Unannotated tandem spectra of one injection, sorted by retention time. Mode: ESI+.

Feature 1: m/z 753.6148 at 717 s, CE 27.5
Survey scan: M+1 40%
86.0972: 4
91.9531: 13
184.0740: 100

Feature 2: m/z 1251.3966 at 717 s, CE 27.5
91.9490: 100
91.9552: 46
101.1071: 23
146.9828: 66
219.0477: 28
283.9651: 30
354.1506: 28
364.8747: 26
523.8113: 29
573.9218: 26
1209.3148: 27

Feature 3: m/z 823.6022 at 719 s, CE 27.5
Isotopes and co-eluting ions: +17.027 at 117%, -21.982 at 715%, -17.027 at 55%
86.0967: 10
91.9505: 10
146.9823: 27
184.0740: 100
185.0777: 11
618.5498: 4
640.5378: 13
764.5259: 4

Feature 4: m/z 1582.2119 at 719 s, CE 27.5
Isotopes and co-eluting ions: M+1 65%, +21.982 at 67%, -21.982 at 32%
146.9819: 15
184.0738: 100
211.7996: 5
278.9924: 5
293.3036: 6
302.0279: 7
309.4186: 6
567.0444: 6
581.1221: 6
652.5364: 9
709.5178: 8
711.5203: 7
836.6245: 7
896.3369: 7
908.5378: 7
965.4924: 7

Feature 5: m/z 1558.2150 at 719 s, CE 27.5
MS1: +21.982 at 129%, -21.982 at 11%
179.4647: 4
184.0738: 100
579.8249: 5
587.4563: 5
677.3870: 5
769.4761: 6

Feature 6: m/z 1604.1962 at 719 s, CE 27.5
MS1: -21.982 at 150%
146.9819: 55
151.8048: 12
156.9663: 14
159.8299: 15
170.9187: 13
184.0741: 43
212.5946: 15
302.4954: 16
375.5973: 18
404.3625: 19
505.0835: 23
563.5485: 24
675.5309: 100
709.5170: 80
799.5356: 62
822.5760: 27

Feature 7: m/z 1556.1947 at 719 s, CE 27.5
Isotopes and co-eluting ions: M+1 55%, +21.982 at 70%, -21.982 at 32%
125.6874: 6
161.0626: 7
171.9231: 6
181.8720: 7
184.0741: 100
272.3544: 8
389.4638: 10

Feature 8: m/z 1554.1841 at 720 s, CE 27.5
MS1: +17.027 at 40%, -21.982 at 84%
139.3560: 32
146.9816: 94
165.3366: 37
184.0732: 63
346.7029: 48
369.8905: 45
508.6020: 48
651.5342: 100
683.4940: 76
709.5180: 67
1210.5037: 60

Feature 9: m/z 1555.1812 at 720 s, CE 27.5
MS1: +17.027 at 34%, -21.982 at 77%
113.0447: 35
122.1383: 37
125.9953: 35
129.2254: 44
145.7807: 40
146.9814: 100
184.0739: 97
185.7059: 48
343.0913: 71
456.5181: 71
493.5239: 76
625.5186: 100
695.7834: 74
754.0504: 91
1022.4476: 87

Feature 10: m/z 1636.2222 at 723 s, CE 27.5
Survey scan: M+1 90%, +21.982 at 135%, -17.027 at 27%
125.0014: 5
127.8373: 5
146.9818: 10
172.2649: 6
184.0738: 100
225.6519: 7
250.6102: 6
279.1338: 7
727.5096: 9
769.5815: 10
1196.5747: 13

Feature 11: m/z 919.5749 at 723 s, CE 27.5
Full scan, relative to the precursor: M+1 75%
86.0968: 31
91.9525: 67
138.9555: 13
146.9825: 63
651.5344: 100
727.9417: 17
775.5236: 26
858.8943: 15

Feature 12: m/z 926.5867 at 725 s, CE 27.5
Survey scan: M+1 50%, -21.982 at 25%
75.0590: 5
86.0967: 23
91.9493: 10
146.9822: 37
653.5571: 12
675.5342: 100
799.5254: 31
858.5944: 11

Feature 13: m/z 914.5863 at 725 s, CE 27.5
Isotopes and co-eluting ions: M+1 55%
86.0966: 28
91.9511: 11
146.9822: 48
184.0744: 7
355.3216: 8
641.5491: 7
663.5345: 100
787.5299: 29
846.6014: 19

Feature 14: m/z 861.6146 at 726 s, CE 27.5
86.0967: 12
91.9511: 13
146.9824: 16
184.0738: 100
678.5483: 12
802.5414: 5

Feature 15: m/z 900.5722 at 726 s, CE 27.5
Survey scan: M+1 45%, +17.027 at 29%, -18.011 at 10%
84.9103: 9
86.0967: 27
91.9524: 48
120.1352: 10
124.9828: 10
146.9824: 47
539.4106: 10
556.9886: 12
649.5198: 100
773.5073: 20
832.5790: 23

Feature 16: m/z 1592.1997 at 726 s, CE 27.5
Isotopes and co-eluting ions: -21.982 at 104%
170.4888: 56
274.4079: 67
453.9747: 87
504.7385: 82
562.0436: 89
699.4546: 91
787.5669: 94
845.6335: 100
862.3862: 96

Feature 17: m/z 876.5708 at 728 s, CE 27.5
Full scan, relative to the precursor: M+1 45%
86.0967: 44
91.9519: 28
117.8790: 9
146.9822: 97
184.0737: 13
319.2400: 8
603.5330: 29
625.5194: 100
749.5167: 46
808.5765: 20

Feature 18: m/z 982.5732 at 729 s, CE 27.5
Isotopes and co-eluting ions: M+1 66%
91.9508: 90
102.9139: 23
146.9823: 33
214.2387: 23
376.1937: 24
479.6807: 25
576.9069: 24
663.5287: 100
787.5310: 34

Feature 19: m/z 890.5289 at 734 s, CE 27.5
81.0762: 7
86.0967: 21
91.9511: 39
146.9823: 41
167.9814: 12
176.9152: 8
184.0741: 52
429.2734: 9
639.5302: 16
763.5208: 21
822.5397: 100

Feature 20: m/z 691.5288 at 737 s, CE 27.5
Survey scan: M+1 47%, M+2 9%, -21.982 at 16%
67.0256: 7
88.1150: 6
91.9529: 22
97.9765: 7
252.0331: 8
253.7719: 7
410.3991: 8
691.5298: 100

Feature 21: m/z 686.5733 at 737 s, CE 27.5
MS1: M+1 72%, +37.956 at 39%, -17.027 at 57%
91.9515: 100
120.9369: 22
280.8805: 30
528.2714: 23
547.4001: 25
639.3688: 23

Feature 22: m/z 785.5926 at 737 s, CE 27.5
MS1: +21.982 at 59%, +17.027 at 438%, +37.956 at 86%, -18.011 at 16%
86.0967: 10
91.9499: 10
91.9555: 5
146.9825: 12
184.0739: 100
185.0784: 7

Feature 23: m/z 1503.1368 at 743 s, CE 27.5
111.7491: 5
125.2129: 5
126.0553: 28
138.0551: 14
144.0658: 26
146.9822: 27
168.0654: 9
182.9763: 6
186.0766: 49
187.0805: 13
204.0874: 100
205.0914: 28
206.0928: 7
224.3309: 7
252.2684: 7
264.2694: 61
265.2718: 35
266.2752: 7
282.2788: 7
290.0888: 10
494.8273: 7
630.6201: 7
655.5597: 13
677.5483: 56
801.5400: 23
860.6146: 10
1354.1008: 7
1382.5764: 7

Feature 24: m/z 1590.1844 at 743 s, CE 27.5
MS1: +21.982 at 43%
184.0739: 100
469.4521: 4
694.2830: 5
838.6368: 7
1180.4391: 5
1550.0494: 6

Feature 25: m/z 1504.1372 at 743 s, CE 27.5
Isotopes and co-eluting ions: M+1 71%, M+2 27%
126.0563: 9
146.9818: 49
186.0772: 21
187.0797: 8
198.8587: 8
204.0876: 32
205.0915: 12
264.2698: 16
265.2717: 13
266.2764: 9
273.9967: 9
361.2734: 18
392.2914: 10
646.6084: 10
677.5468: 40
678.5550: 39
801.5420: 10
802.5419: 16
860.6142: 14
1197.5635: 9
1197.7992: 100

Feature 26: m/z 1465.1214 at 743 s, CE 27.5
126.0554: 20
143.8172: 9
146.9825: 41
168.0660: 13
186.0767: 32
204.0872: 40
252.2701: 13
264.2698: 100
282.2800: 14
328.3007: 12
518.2487: 11
617.5541: 22
639.5349: 68
763.5213: 35
822.5984: 23
906.2745: 10
918.4922: 14
964.9268: 10
1006.4474: 11

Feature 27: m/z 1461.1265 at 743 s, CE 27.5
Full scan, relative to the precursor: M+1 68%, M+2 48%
146.9820: 33
321.0587: 26
429.0563: 24
635.5352: 67
709.5546: 27
759.5367: 100
818.6038: 37
910.1533: 26

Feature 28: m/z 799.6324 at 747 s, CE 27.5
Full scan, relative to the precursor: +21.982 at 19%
184.0740: 100
185.0776: 24
186.0784: 15

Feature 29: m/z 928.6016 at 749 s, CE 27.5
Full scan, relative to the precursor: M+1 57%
81.0703: 4
86.0967: 28
91.9492: 6
146.9822: 58
655.5656: 16
677.5499: 100
801.5427: 32
860.6217: 20

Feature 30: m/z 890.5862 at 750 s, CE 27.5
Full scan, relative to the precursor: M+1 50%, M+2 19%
86.0966: 32
91.9477: 12
91.9540: 25
146.9823: 100
170.9541: 4
184.0740: 47
190.1551: 5
247.2431: 5
374.7769: 5
500.7336: 5
570.9349: 6
617.5529: 24
639.5342: 84
763.5284: 36
822.6155: 23

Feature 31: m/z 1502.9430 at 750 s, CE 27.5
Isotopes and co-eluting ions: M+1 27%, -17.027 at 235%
126.0555: 15
135.5591: 8
138.0559: 15
144.0661: 20
146.9834: 9
168.0653: 11
186.0764: 61
187.0804: 11
204.0873: 100
205.0905: 25
264.2694: 60
265.2730: 36
266.2791: 11
290.0852: 11
291.0904: 10
365.5423: 10
411.9146: 10
677.5461: 18
1011.5428: 12

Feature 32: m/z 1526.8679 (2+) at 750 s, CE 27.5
326.7545: 5
352.0616: 9
602.8642: 7
695.2793: 6
854.6328: 10
1080.7236: 8
1197.8003: 100
1508.8481: 17
1526.8798: 35

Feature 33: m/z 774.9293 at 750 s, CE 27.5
91.9481: 5
91.9540: 6
120.9667: 16
145.9985: 4
164.0089: 15
184.0739: 100
185.0777: 11
186.0781: 5
307.3002: 5
352.0618: 14
633.5203: 9
731.4976: 8

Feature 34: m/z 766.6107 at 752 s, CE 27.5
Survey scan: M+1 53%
184.0740: 100

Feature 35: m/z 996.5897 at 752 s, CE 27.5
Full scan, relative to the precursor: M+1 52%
71.9216: 12
86.0969: 23
91.9519: 58
146.9819: 73
223.9245: 18
300.1626: 16
348.0016: 17
492.9084: 19
514.2744: 19
602.0699: 16
610.6392: 15
655.5622: 21
677.5488: 100
682.9626: 17
801.5410: 39
860.5981: 27

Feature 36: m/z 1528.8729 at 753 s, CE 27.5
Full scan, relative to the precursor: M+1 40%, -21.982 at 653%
118.7836: 26
143.9482: 28
158.7710: 31
161.7730: 28
172.6315: 27
191.8196: 32
200.2133: 28
352.0617: 35
1198.7842: 47
1199.7882: 100

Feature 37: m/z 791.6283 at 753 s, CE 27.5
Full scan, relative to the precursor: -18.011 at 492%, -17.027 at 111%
91.9483: 7
91.9543: 7
157.0269: 4
184.0741: 100
185.0774: 25
186.0785: 12
446.5222: 5

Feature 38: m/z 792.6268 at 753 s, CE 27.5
86.0967: 14
91.9499: 23
146.9822: 27
184.0739: 100
185.0777: 10
186.0784: 8
264.2700: 6
489.4353: 4
588.2279: 6

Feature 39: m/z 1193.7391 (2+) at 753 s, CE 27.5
165.3779: 21
168.7223: 22
181.5194: 29
243.0246: 25
258.0715: 22
314.2271: 28
324.9135: 27
498.1559: 27
677.5488: 52
791.8827: 36
860.6203: 37
1197.8079: 100

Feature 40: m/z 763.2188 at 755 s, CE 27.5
184.0740: 100
185.0775: 6

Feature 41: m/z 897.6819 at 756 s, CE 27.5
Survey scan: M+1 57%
91.9513: 100
148.1829: 23
184.0748: 87
244.1755: 20
307.2367: 20
779.4747: 25

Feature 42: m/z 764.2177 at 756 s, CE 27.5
184.0740: 100
185.0775: 16

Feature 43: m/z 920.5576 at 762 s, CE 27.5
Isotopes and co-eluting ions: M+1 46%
69.9402: 15
86.0968: 46
91.9534: 57
99.9190: 17
146.9823: 100
161.8465: 20
302.8816: 18
601.5198: 41
725.5074: 42
779.5588: 20
784.5783: 36
869.6093: 24

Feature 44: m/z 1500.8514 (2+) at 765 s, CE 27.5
225.3724: 4
352.0619: 12
509.5071: 6
622.0813: 6
890.7137: 7
1011.7426: 8
1171.7819: 100
1482.8444: 10
1500.8556: 36
2186.6067: 7
2529.8525: 8

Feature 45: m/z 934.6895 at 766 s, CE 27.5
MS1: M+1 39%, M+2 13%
70.0519: 8
91.9519: 35
109.1009: 8
109.8855: 8
140.0466: 7
142.0264: 9
146.9822: 19
167.0613: 8
219.1754: 24
243.0291: 8
258.0985: 7
263.8284: 8
301.6687: 8
317.1342: 8
479.9718: 9
575.5052: 100
798.5385: 20

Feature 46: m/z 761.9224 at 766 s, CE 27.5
184.0740: 100
185.0775: 10

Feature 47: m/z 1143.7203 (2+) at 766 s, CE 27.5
170.0565: 20
174.0315: 19
206.8666: 20
231.6034: 24
533.4111: 29
784.5876: 37
785.5853: 56
1054.7473: 33
1171.7910: 88
1172.7919: 100
1173.7783: 44
1501.8469: 54

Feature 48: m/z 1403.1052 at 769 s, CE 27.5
146.9822: 100
579.5362: 16
601.5190: 39
605.5528: 15
627.5334: 40
725.5113: 29
751.5269: 28
784.5856: 23
810.5964: 19

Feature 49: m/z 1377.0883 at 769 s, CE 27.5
146.9824: 100
163.1878: 17
332.3855: 19
413.9634: 20
495.3411: 20
601.5156: 60
627.5259: 28
664.6422: 19
725.5073: 36
784.5861: 35
810.3168: 21
1165.0122: 20

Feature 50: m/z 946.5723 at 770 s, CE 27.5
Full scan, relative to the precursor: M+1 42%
86.0970: 30
91.9505: 73
132.0026: 9
146.9821: 100
314.9956: 9
341.2260: 9
345.2241: 8
355.8820: 8
358.1725: 9
586.3098: 11
605.5510: 32
627.5364: 77
751.5261: 52
810.6023: 38
929.1293: 11

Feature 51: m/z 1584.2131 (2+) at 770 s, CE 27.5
219.7429: 22
226.2056: 20
226.4604: 20
244.1346: 20
524.0244: 34
605.5529: 34
627.5347: 86
628.5433: 42
751.5308: 75
752.5279: 72
788.6213: 35
810.6034: 100
811.6065: 39
1267.3666: 34
2797.5093: 40

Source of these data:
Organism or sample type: Mus musculus
MS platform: Thermo Q Exactive Orbitrap
Study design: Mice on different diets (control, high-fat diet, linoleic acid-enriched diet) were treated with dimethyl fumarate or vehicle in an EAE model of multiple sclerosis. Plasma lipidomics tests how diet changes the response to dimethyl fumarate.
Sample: material: blood plasma; medium: high-fat diet; treatment: dimethyl fumarate; chromatography: Reversed phase; Thermo Acclaim C30 (150 x 2.1mm,3um); sample source: Plasma
Project: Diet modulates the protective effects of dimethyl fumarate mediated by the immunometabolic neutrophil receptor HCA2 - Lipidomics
